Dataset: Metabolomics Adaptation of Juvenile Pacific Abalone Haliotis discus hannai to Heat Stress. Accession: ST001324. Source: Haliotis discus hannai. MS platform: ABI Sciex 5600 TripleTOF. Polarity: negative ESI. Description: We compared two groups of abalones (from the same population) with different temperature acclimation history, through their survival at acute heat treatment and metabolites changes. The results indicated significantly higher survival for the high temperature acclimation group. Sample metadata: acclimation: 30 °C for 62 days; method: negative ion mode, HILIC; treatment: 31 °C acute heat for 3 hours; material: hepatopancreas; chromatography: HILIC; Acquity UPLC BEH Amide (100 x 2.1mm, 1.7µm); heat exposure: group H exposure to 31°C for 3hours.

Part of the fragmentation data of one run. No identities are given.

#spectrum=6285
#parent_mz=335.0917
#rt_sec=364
Product m/z | Int.
:-: | :-:
61.9853 | 14
63.9928 | 6
72.9909 | 6
78.9575 | 36
83.0500 | 6
86.0660 | 6
86.9535 | 6
96.9639 | 6
100.0406 | 7
101.0227 | 6
114.0267 | 6
115.0404 | 6
119.0111 | 7
124.0379 | 6
126.0540 | 6
140.0297 | 6
145.0596 | 6
146.0463 | 6
151.0267 | 6
152.0127 | 6
152.9949 | 14
171.0032 | 100

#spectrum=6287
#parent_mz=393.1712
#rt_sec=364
Product m/z | Int.
:-: | :-:
57.9870 | 4
59.0135 | 13
61.9875 | 4
78.9175 | 4
87.0073 | 53
98.0630 | 4
100.0406 | 13
102.9756 | 4
113.0235 | 4
115.0479 | 4
119.0187 | 4
121.0418 | 4
145.0477 | 4
160.0589 | 100
170.0453 | 13
183.0826 | 4
187.0475 | 4
188.0618 | 4
204.0941 | 9
229.1050 | 4
231.0575 | 4
375.1461 | 4

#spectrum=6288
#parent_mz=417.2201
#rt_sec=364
Product m/z | Int.
:-: | :-:
59.0146 | 20
61.9875 | 80
87.0059 | 100
98.0616 | 20
122.9743 | 17
124.0410 | 17
125.0934 | 17
128.0324 | 17
160.0589 | 40
165.9906 | 20
169.1029 | 20
170.0453 | 60
173.0843 | 20
200.9443 | 17
237.0861 | 17
238.0499 | 17
255.0851 | 20
258.0879 | 17
335.0686 | 20
354.2000 | 20
355.1978 | 20
357.1099 | 20

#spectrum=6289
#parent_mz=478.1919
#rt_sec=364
Product m/z | Int.
:-: | :-:
65.8908 | 17
84.0442 | 20
87.0099 | 20
112.0396 | 40
119.0417 | 20
122.9774 | 20
126.0572 | 20
152.9984 | 40
154.0554 | 100
156.0344 | 20
160.0606 | 17
174.9827 | 20
243.1002 | 17
246.0914 | 17
249.0544 | 17
252.1555 | 17
257.0775 | 20
260.2553 | 17
275.0787 | 20
314.0953 | 20
386.0739 | 20
460.1178 | 20

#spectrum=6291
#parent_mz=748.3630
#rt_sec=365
Product m/z | Int.
:-: | :-:
85.0327 | 17
87.0059 | 20
109.0125 | 17
111.0052 | 17
114.0177 | 17
141.0242 | 17
142.0558 | 17
145.0494 | 17
154.0623 | 40
162.0527 | 17
170.0471 | 60
178.0540 | 17
183.0712 | 20
189.0382 | 17
200.0131 | 20
205.0870 | 17
227.1014 | 100
254.2441 | 17
432.1952 | 80
584.2175 | 20
644.2188 | 20
730.2573 | 20

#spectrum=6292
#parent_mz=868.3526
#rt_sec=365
Product m/z | Int.
:-: | :-:
142.9986 | 43
154.0484 | 43
161.0507 | 43
175.0273 | 43
183.0769 | 43
231.0618 | 43
265.0105 | 43
273.0733 | 43
294.1660 | 43
391.1630 | 43
420.9369 | 43
432.1981 | 43
532.1031 | 43
544.7551 | 43
547.0140 | 43
566.1497 | 43
599.1724 | 43
601.2072 | 43
611.1023 | 43
631.2161 | 100
748.3265 | 100
865.6155 | 50

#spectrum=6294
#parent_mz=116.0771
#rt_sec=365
Product m/z | Int.
:-: | :-:
42.0014 | 50
43.0027 | 43
59.0135 | 100

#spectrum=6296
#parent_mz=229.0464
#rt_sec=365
Product m/z | Int.
:-: | :-:
41.9986 | 67
59.0157 | 29
60.9913 | 29
67.0388 | 29
69.0371 | 29
71.0139 | 33
72.0085 | 29
78.9562 | 29
82.0286 | 29
83.0526 | 67
83.9296 | 29
85.0353 | 33
96.9860 | 29
98.0226 | 33
102.0564 | 67
114.0537 | 29
122.9712 | 67
140.9525 | 33
143.0709 | 33
167.0496 | 33
167.1513 | 33
211.1302 | 100

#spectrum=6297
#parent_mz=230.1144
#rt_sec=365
Product m/z | Int.
:-: | :-:
42.0005 | 20
61.9886 | 40
69.0313 | 60
78.9587 | 80
81.0326 | 40
82.0299 | 20
83.0513 | 100
84.0455 | 20
86.0595 | 40
98.0282 | 20
99.0311 | 20
100.0786 | 40
102.0536 | 100
112.0381 | 100
113.0280 | 40
114.0942 | 20
116.0706 | 80
125.0039 | 20
126.0588 | 40
128.0419 | 20
142.1245 | 80
181.0310 | 40

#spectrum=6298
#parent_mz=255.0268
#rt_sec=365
Product m/z | Int.
:-: | :-:
41.9995 | 100
59.0038 | 33
69.0336 | 29
78.9587 | 67
80.9617 | 29
83.0552 | 29
85.0340 | 29
86.0191 | 29
93.0317 | 29
96.9598 | 33
98.0574 | 29
100.0800 | 29
118.9528 | 29
124.0050 | 33
126.0209 | 29
128.0753 | 29
136.9405 | 29
141.8933 | 29
150.0628 | 33
153.9926 | 29
155.1107 | 29
181.0367 | 29

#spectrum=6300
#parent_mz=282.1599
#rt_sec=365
Product m/z | Int.
:-: | :-:
42.0005 | 25
43.0009 | 25
59.0157 | 25
61.9897 | 25
69.0359 | 21
86.0595 | 21
91.0257 | 21
94.0306 | 21
98.0212 | 25
99.0046 | 21
112.0783 | 21
113.0713 | 21
114.0522 | 21
115.0027 | 21
124.0207 | 21
125.0447 | 21
130.0822 | 21
139.0486 | 21
150.0405 | 25
150.9887 | 21
167.0823 | 100
221.9865 | 25

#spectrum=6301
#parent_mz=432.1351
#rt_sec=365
Product m/z | Int.
:-: | :-:
45.9974 | 2
59.0124 | 2
61.9875 | 100
85.0327 | 2
87.0086 | 7
103.0412 | 4
104.0307 | 2
113.0235 | 2
114.9967 | 2
124.0066 | 4
131.0682 | 2
157.0102 | 2
166.0177 | 2
175.0180 | 6
182.0819 | 2
184.0899 | 2
212.0889 | 7
223.1143 | 2
258.1444 | 2
274.1030 | 2
334.2382 | 2
370.2438 | 6
